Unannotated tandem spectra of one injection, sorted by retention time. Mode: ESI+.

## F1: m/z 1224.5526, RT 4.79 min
327.220, int 65; 328.102, int 62; 413.014, int 100; 499.233, int 68; 500.210, int 59; 517.162, int 63; 585.196, int 84; 586.192, int 78; 672.343, int 83; 758.422, int 72

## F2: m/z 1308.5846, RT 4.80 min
326.900, int 84; 412.939, int 98; 431.118, int 61; 498.942, int 100; 517.130, int 79; 585.272, int 75; 603.239, int 74; 671.231, int 77; 757.228, int 92; 843.160, int 49

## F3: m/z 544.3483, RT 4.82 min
298.196, int 4; 346.200, int 9; 397.244, int 8; 417.310, int 4; 445.289, int 100; 455.247, int 4; 473.274, int 7; 499.343, int 18; 516.344, int 67; 526.333, int 14

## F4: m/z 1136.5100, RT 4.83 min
326.862, int 100; 413.000, int 79; 431.164, int 85; 499.209, int 96; 517.224, int 83; 585.123, int 80; 603.262, int 98; 671.047, int 83; 689.237, int 65; 1118.631, int 64

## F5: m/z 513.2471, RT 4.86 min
147.050, int 14; 153.033, int 18; 171.069, int 15; 299.192, int 10; 313.144, int 8; 317.176, int 12; 331.150, int 16; 335.176, int 58; 349.187, int 39; 495.272, int 100

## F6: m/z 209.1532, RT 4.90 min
109.099, int 8; 139.114, int 7; 149.147, int 7; 151.150, int 8; 153.076, int 18; 163.123, int 9; 173.097, int 8; 181.137, int 13; 191.057, int 100; 192.903, int 12

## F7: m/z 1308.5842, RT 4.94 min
326.938, int 79; 413.153, int 56; 431.162, int 49; 499.165, int 75; 517.251, int 50; 585.079, int 84; 603.274, int 38; 671.252, int 100; 689.401, int 47; 757.447, int 44

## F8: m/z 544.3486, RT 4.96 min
298.192, int 3; 346.207, int 8; 397.253, int 9; 417.330, int 4; 445.267, int 100; 455.212, int 3; 473.260, int 7; 499.363, int 23; 516.344, int 69; 526.337, int 24

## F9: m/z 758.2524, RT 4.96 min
515.058, int 15; 532.085, int 6; 600.148, int 100; 628.142, int 8; 713.232, int 14

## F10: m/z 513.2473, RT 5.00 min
147.042, int 9; 153.023, int 12; 171.051, int 10; 313.102, int 9; 317.160, int 5; 331.151, int 27; 335.155, int 27; 349.144, int 40; 477.306, int 8; 495.223, int 100

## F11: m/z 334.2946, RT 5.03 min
166.064, int 19; 242.227, int 60; 250.232, int 15; 266.159, int 33; 278.186, int 15; 286.254, int 43; 290.163, int 32; 316.234, int 89; 317.210, int 15; 334.298, int 100

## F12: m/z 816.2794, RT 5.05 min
291.048, int 23; 309.054, int 83; 381.140, int 6; 399.151, int 33; 427.160, int 21; 545.207, int 10; 561.872, int 8; 563.168, int 100; 681.264, int 11; 798.614, int 16

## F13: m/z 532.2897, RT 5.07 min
147.080, int 17; 288.131, int 7; 290.268, int 15; 442.043, int 9; 470.038, int 16; 480.316, int 7; 487.064, int 10; 498.031, int 21; 514.322, int 7; 515.058, int 100

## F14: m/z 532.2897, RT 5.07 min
462.316, int 10; 472.347, int 9; 480.363, int 32; 487.312, int 9; 496.366, int 20; 497.288, int 25; 498.448, int 15; 513.533, int 13; 514.395, int 100; 515.270, int 74

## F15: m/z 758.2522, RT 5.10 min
515.058, int 15; 532.086, int 5; 600.148, int 100; 628.142, int 8; 713.231, int 15

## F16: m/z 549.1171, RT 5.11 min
400.093, int 1; 521.122, int 2; 521.254, int 4; 549.117, int 100

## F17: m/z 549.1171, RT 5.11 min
447.246, int 8; 481.340, int 21; 491.287, int 8; 493.285, int 6; 503.364, int 7; 513.349, int 13; 521.389, int 13; 530.407, int 44; 531.305, int 100; 532.264, int 17

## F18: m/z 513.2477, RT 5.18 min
147.052, int 5; 153.126, int 5; 171.078, int 6; 331.158, int 8; 335.219, int 35; 349.184, int 32; 445.239, int 6; 477.363, int 13; 494.436, int 5; 495.307, int 100

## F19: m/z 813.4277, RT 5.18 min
551.322, int 22; 569.380, int 7; 646.357, int 30; 662.409, int 7; 681.376, int 6; 753.421, int 9; 767.482, int 6; 769.519, int 21; 777.478, int 7; 795.474, int 100

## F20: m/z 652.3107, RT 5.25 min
309.104, int 39; 379.142, int 18; 449.193, int 46; 467.117, int 54; 477.241, int 41; 495.223, int 51; 537.178, int 33; 565.153, int 100; 633.724, int 8; 634.499, int 22

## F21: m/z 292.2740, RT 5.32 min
122.074, int 16; 123.067, int 6; 242.231, int 9; 243.246, int 100; 244.223, int 7; 273.260, int 33

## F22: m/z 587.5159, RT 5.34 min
272.212, int 19; 290.297, int 15; 298.223, int 56; 316.250, int 19; 419.358, int 27; 514.364, int 15; 551.307, int 17; 568.693, int 22; 569.404, int 100; 570.453, int 20

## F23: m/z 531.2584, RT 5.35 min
353.082, int 5; 367.161, int 9; 463.252, int 9; 471.276, int 8; 475.225, int 7; 477.332, int 4; 479.430, int 5; 495.335, int 15; 513.327, int 100; 514.307, int 10

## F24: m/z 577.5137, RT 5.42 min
109.101, int 4; 147.044, int 7; 288.253, int 30; 290.268, int 100; 309.184, int 13; 401.194, int 6; 514.260, int 5; 521.254, int 5; 524.241, int 4; 542.253, int 85

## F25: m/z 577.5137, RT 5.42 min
288.257, int 12; 290.260, int 100; 521.338, int 3; 541.325, int 3; 542.342, int 8; 559.291, int 21; 560.304, int 10

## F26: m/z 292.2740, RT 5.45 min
122.042, int 14; 123.107, int 7; 242.203, int 10; 243.199, int 100; 244.195, int 5; 273.238, int 28

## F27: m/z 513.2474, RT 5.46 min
147.050, int 8; 153.068, int 7; 171.047, int 5; 317.150, int 7; 331.188, int 5; 335.179, int 47; 349.150, int 50; 442.300, int 16; 477.279, int 11; 495.246, int 100

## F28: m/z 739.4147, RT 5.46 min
394.288, int 10; 465.350, int 13; 493.349, int 39; 547.432, int 15; 592.427, int 31; 640.419, int 74; 694.444, int 46; 711.478, int 100; 720.724, int 8; 721.497, int 50

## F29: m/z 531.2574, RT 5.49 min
367.192, int 10; 429.337, int 5; 445.340, int 5; 463.287, int 11; 471.384, int 5; 475.329, int 6; 495.292, int 18; 512.526, int 9; 513.335, int 100; 514.372, int 7

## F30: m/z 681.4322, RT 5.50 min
308.165, int 3; 322.200, int 3; 393.311, int 3; 421.266, int 29; 534.343, int 100; 568.410, int 4; 636.376, int 7; 652.516, int 4; 653.471, int 68; 663.439, int 19

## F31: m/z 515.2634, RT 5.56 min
123.080, int 4; 133.101, int 3; 147.080, int 53; 153.091, int 6; 163.075, int 37; 171.101, int 3; 258.242, int 100; 497.283, int 5

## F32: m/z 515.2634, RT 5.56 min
258.218, int 48; 333.256, int 3; 335.200, int 14; 351.180, int 12; 353.180, int 33; 447.285, int 6; 479.402, int 12; 497.327, int 100

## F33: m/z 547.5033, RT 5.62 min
258.197, int 13; 259.211, int 3; 260.238, int 9; 290.238, int 100; 484.308, int 4; 511.328, int 6; 529.336, int 25; 530.385, int 9

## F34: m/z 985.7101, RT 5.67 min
957.650, int 100; 958.650, int 70; 984.181, int 48

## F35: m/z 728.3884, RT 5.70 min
346.138, int 52; 439.353, int 100; 488.218, int 40; 536.354, int 52; 558.284, int 56; 629.330, int 76; 657.417, int 87; 683.346, int 39; 700.475, int 60; 710.487, int 88

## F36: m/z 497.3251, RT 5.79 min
109.101, int 39; 123.116, int 26; 135.117, int 32; 147.080, int 100; 343.190, int 27; 355.190, int 28; 395.257, int 30; 461.305, int 61; 479.315, int 83; 497.329, int 71

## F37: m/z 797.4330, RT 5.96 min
535.381, int 22; 536.366, int 6; 630.381, int 39; 646.384, int 8; 665.407, int 6; 686.314, int 10; 751.554, int 7; 753.523, int 23; 779.511, int 100; 780.520, int 9

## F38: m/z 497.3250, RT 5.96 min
147.080, int 31; 239.091, int 41; 307.153, int 30; 355.190, int 24; 395.257, int 23; 423.252, int 35; 429.263, int 21; 461.305, int 47; 479.315, int 89; 497.328, int 100

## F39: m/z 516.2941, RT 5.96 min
290.247, int 13; 448.327, int 4; 480.289, int 7; 481.335, int 4; 497.792, int 8; 498.471, int 58; 499.340, int 100

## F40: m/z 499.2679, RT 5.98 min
133.043, int 19; 147.029, int 13; 153.041, int 9; 171.021, int 5; 299.084, int 11; 317.116, int 10; 335.141, int 80; 431.293, int 5; 463.321, int 6; 481.275, int 100

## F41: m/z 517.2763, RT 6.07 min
290.315, int 10; 354.227, int 9; 378.320, int 10; 450.324, int 10; 462.322, int 40; 473.185, int 16; 482.339, int 13; 483.366, int 12; 500.378, int 100; 501.327, int 65

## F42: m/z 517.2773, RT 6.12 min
335.214, int 3; 353.171, int 15; 377.284, int 4; 449.289, int 12; 461.276, int 18; 463.182, int 3; 481.351, int 10; 499.284, int 100; 500.287, int 31

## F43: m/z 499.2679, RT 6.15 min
147.007, int 16; 153.004, int 13; 171.011, int 8; 299.131, int 12; 317.139, int 15; 335.116, int 100; 481.238, int 100

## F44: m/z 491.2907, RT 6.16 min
417.258, int 25; 419.245, int 4; 435.243, int 19; 473.280, int 100

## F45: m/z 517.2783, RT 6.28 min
353.187, int 12; 377.237, int 3; 415.332, int 4; 429.284, int 4; 449.262, int 6; 461.218, int 9; 465.272, int 5; 481.275, int 12; 499.285, int 100; 500.364, int 4

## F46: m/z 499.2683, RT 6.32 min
123.101, int 4; 147.035, int 22; 153.053, int 18; 171.061, int 10; 299.130, int 16; 317.156, int 20; 335.159, int 91; 481.244, int 100; 481.883, int 4

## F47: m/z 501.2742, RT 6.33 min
123.080, int 10; 124.083, int 5; 147.080, int 100; 148.084, int 64; 149.086, int 15; 153.091, int 6; 154.094, int 5; 263.128, int 3; 465.299, int 4; 483.312, int 3

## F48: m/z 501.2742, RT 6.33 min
147.023, int 7; 153.006, int 6; 301.157, int 5; 319.121, int 6; 335.152, int 8; 336.150, int 17; 337.162, int 25; 455.296, int 9; 465.289, int 17; 483.254, int 100

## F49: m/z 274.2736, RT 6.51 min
107.136, int 7; 163.081, int 17; 177.169, int 13; 187.956, int 20; 192.906, int 7; 201.112, int 13; 219.088, int 16; 231.106, int 26; 256.211, int 100; 257.201, int 49

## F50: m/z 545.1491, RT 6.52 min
477.373, int 9; 488.413, int 25; 489.281, int 16; 509.397, int 12; 517.232, int 38; 518.231, int 9; 526.462, int 35; 527.395, int 100; 528.261, int 24; 529.221, int 8

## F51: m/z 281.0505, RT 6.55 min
184.041, int 4; 223.155, int 5; 225.047, int 6; 235.276, int 3; 245.189, int 34; 246.243, int 9; 262.248, int 5; 263.189, int 100; 264.306, int 22

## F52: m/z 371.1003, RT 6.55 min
149.045, int 6; 266.999, int 100; 268.978, int 4; 281.050, int 13; 285.009, int 84; 299.063, int 3; 315.121, int 4; 339.039, int 3; 353.173, int 3; 355.070, int 94

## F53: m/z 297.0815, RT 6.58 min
261.143, int 4; 262.134, int 5; 279.193, int 27; 280.192, int 26; 280.996, int 100

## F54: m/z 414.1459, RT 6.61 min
289.188, int 8; 329.145, int 9; 345.145, int 12; 346.191, int 10; 357.117, int 17; 358.109, int 52; 385.258, int 7; 395.200, int 100; 396.233, int 84; 397.296, int 24

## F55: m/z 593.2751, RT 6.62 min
457.239, int 10; 465.226, int 7; 523.361, int 5; 525.308, int 24; 533.212, int 9; 537.368, int 6; 557.402, int 11; 574.593, int 23; 575.436, int 100; 576.451, int 13

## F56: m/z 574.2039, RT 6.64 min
513.318, int 10; 514.297, int 12; 515.333, int 100; 516.325, int 57; 517.238, int 25; 529.411, int 12; 546.202, int 18; 555.341, int 64; 556.401, int 58; 557.264, int 12

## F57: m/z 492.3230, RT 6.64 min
95.085, int 60; 109.101, int 84; 179.033, int 85; 271.138, int 58; 300.005, int 62; 308.194, int 61; 432.218, int 65; 436.227, int 100; 474.295, int 68; 474.398, int 88

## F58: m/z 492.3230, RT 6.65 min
359.266, int 7; 436.315, int 7; 456.295, int 7; 457.362, int 8; 474.343, int 51; 475.280, int 100

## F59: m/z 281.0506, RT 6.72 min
179.139, int 5; 221.252, int 3; 225.128, int 6; 245.168, int 44; 246.232, int 13; 262.310, int 6; 263.202, int 100; 264.318, int 36

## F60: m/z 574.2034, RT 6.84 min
501.267, int 45; 513.263, int 23; 514.272, int 27; 515.374, int 17; 516.566, int 20; 517.266, int 48; 518.232, int 24; 529.335, int 100; 555.382, int 58; 556.392, int 51

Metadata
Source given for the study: soil microbial community
Mass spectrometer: LTQ Orbitrap Velos Pro
Sample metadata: material: arid grassland soil; method: LC-MS/MS positive mode, reversed-phase lipidomics; treatment: dry soil, no rewetting; time: 0 min after wet-up
Study: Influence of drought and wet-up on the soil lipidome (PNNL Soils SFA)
